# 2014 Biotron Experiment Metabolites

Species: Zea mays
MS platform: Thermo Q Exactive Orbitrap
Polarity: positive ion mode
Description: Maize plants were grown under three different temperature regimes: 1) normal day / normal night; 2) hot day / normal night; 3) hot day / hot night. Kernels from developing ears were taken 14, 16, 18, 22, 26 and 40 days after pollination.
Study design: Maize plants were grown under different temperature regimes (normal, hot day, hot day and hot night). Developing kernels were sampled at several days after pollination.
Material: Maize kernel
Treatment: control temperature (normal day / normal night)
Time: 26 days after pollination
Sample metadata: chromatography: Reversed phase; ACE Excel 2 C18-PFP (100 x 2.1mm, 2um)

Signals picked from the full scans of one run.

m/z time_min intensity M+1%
209.0522 7.85 8.8e5 23
355.1503 7.85 3.1e5 21
217.0381 7.85 1.1e5 -
269.5654 7.86 1.2e6 24
130.0653 7.86 5.5e5 11
94.5463 7.86 2.2e5 -
500.1768 7.86 1.5e5 27
278.0528 7.86 8.9e4 -
176.0707 7.87 1.3e5 -
519.1504 7.87 1.1e5 48
438.1235 7.87 1.1e5 38
282.0894 7.87 9.2e4 44
111.1174 7.87 8.8e4 -
299.0647 7.87 8.2e4 -
517.2027 7.88 5.2e5 27
277.5513 7.88 3.5e5 -
102.0068 7.88 2.4e5 -
298.0650 7.88 2.0e5 37
584.1283 7.88 1.1e5 21
102.0077 7.89 2.4e5 -
102.0556 7.89 8.8e4 -
254.5597 7.91 5.4e5 23
492.1472 7.91 2.7e5 25
487.1930 7.91 1.3e5 21
83.5176 7.92 1.6e5 -
470.1655 7.92 1.4e5 25
89.5072 7.93 1.3e6 -
180.1025 7.93 9.3e4 -
287.1365 7.94 1.2e6 14
102.0233 7.94 3.4e5 -
206.0204 7.94 9.1e4 -
82.0229 7.94 4.4e5 -
102.0455 7.95 3.0e5 -
91.0282 7.96 8.4e5 -
102.0069 7.96 2.8e5 -
275.0731 7.96 2.0e5 -
437.2363 7.96 1.8e5 18
432.2802 7.96 1.6e5 17
91.0252 7.96 1.3e5 -
89.5072 7.97 1.3e6 -
